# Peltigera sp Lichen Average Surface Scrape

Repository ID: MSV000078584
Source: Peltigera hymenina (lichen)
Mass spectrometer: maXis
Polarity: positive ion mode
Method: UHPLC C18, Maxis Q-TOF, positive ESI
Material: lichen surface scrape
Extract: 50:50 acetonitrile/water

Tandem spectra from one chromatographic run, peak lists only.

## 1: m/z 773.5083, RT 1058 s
184.076 93
237.215 98
298.801 112
393.291 354
394.299 91
495.294 242
496.293 135
519.282 307
709.333 98
773.515 999

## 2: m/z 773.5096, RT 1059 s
120.948 102
184.074 115
239.193 90
371.176 102
473.291 106
495.288 199
495.349 146
496.290 175
755.396 88
773.518 999

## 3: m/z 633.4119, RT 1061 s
123.076 106
191.099 100
226.946 184
323.126 104
398.357 96
441.098 98
452.110 110
485.345 112
631.332 96
633.409 999

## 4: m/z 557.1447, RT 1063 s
201.162 91
205.115 96
216.157 103
393.296 132
397.355 98
425.151 89
498.087 94
555.341 356
555.420 103
557.153 999

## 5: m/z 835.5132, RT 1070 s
61.947 80
158.966 86
171.148 107
173.077 999
174.083 83
226.953 125
265.964 79
395.226 80
610.744 86
702.861 97

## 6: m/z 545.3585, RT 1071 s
110.122 84
240.102 84
242.164 81
279.698 94
421.919 81
438.468 84
507.374 90
542.124 87
543.376 171
545.363 999

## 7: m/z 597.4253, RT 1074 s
106.056 53
137.026 71
257.055 56
299.097 66
330.354 55
341.314 66
370.253 65
463.257 82
595.494 88
597.429 999

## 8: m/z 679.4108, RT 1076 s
173.075 33
226.946 41
294.246 33
369.132 34
452.473 36
640.703 37
644.932 35
663.437 45
677.442 60
679.416 999

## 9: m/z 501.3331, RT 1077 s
163.148 89
187.062 95
217.185 115
226.949 142
294.936 91
390.747 97
421.338 97
441.227 83
457.355 85
501.338 999

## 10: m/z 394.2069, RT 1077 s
125.939 195
145.100 198
147.133 160
158.968 164
165.086 157
175.094 164
281.168 160
322.257 164
353.249 160
394.210 999

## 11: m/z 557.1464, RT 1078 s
173.135 65
238.255 67
244.782 66
407.064 62
447.929 63
490.325 75
493.132 62
526.340 77
554.358 70
557.148 999

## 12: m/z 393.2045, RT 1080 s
125.132 179
210.131 107
251.174 275
253.194 72
269.189 136
307.237 89
311.239 102
377.319 137
389.925 71
393.209 999

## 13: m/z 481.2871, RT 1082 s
109.063 54
188.243 57
217.109 56
321.330 130
355.222 268
421.362 107
461.428 209
462.427 143
479.436 595
481.289 999

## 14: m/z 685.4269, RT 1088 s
234.977 90
353.267 444
354.264 157
355.191 114
357.153 109
358.149 119
438.294 90
550.476 99
636.656 83
685.434 999

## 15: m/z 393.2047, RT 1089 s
109.101 522
223.148 511
227.144 999
261.131 722
337.066 555
339.416 555
352.144 533
354.666 666
369.814 577
375.303 533

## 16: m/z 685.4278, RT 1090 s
234.145 55
265.150 61
289.238 54
353.256 117
358.156 55
504.142 62
615.426 55
671.582 57
683.399 55
685.432 999

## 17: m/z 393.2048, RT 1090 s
125.130 55
153.051 55
195.122 75
209.127 51
227.162 55
309.222 56
325.211 63
327.679 55
374.247 50
393.209 999

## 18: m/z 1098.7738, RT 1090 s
436.268 49
436.336 999
437.342 316
438.345 60
481.294 60
657.427 57
685.429 301
686.447 103
687.449 84
1098.777 72

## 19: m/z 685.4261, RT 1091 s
217.107 73
247.020 41
323.137 43
343.277 47
467.254 51
614.976 47
681.449 53
682.379 58
683.431 51
685.436 999

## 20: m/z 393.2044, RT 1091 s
97.064 58
132.047 46
149.023 47
171.051 50
233.813 45
279.216 49
297.248 53
325.208 225
326.214 65
393.208 999

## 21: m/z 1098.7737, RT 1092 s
137.096 43
410.937 46
436.336 999
437.338 126
461.434 45
577.539 45
685.428 326
686.438 110
687.427 92
1098.778 120

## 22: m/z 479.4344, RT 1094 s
173.079 100
180.100 118
226.142 123
321.327 142
329.874 100
421.363 111
441.291 153
461.429 251
462.432 190
479.438 999

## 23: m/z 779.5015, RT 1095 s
118.123 82
184.073 307
185.064 92
269.064 85
329.036 79
373.282 87
685.426 123
695.507 115
708.943 84
779.508 999

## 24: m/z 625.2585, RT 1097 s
340.348 80
421.238 104
451.209 135
465.230 111
493.259 76
523.232 90
565.250 120
621.411 78
623.427 100
625.264 999

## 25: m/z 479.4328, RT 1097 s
225.137 104
321.328 135
421.360 133
422.362 124
442.311 100
461.422 211
462.426 126
475.321 109
477.417 126
479.439 999

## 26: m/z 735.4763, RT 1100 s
111.124 80
216.924 72
226.948 153
371.150 74
390.098 72
391.904 74
455.280 77
474.453 96
583.912 78
735.485 999

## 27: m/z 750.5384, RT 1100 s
183.060 91
248.122 94
290.913 94
375.052 89
423.117 113
434.111 89
688.345 93
709.370 218
748.563 139
750.546 999

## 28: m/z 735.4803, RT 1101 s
158.960 98
205.200 95
226.946 91
265.133 104
403.330 100
510.300 95
669.489 95
733.487 104
733.572 122
735.481 999

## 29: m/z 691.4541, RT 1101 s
135.108 65
158.965 69
167.038 71
174.947 66
335.310 72
352.274 69
601.634 66
687.448 115
689.578 100
691.461 999

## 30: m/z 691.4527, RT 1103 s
101.066 122
217.104 129
218.002 118
240.121 95
303.277 101
380.306 95
628.431 95
688.433 105
689.469 127
691.457 999
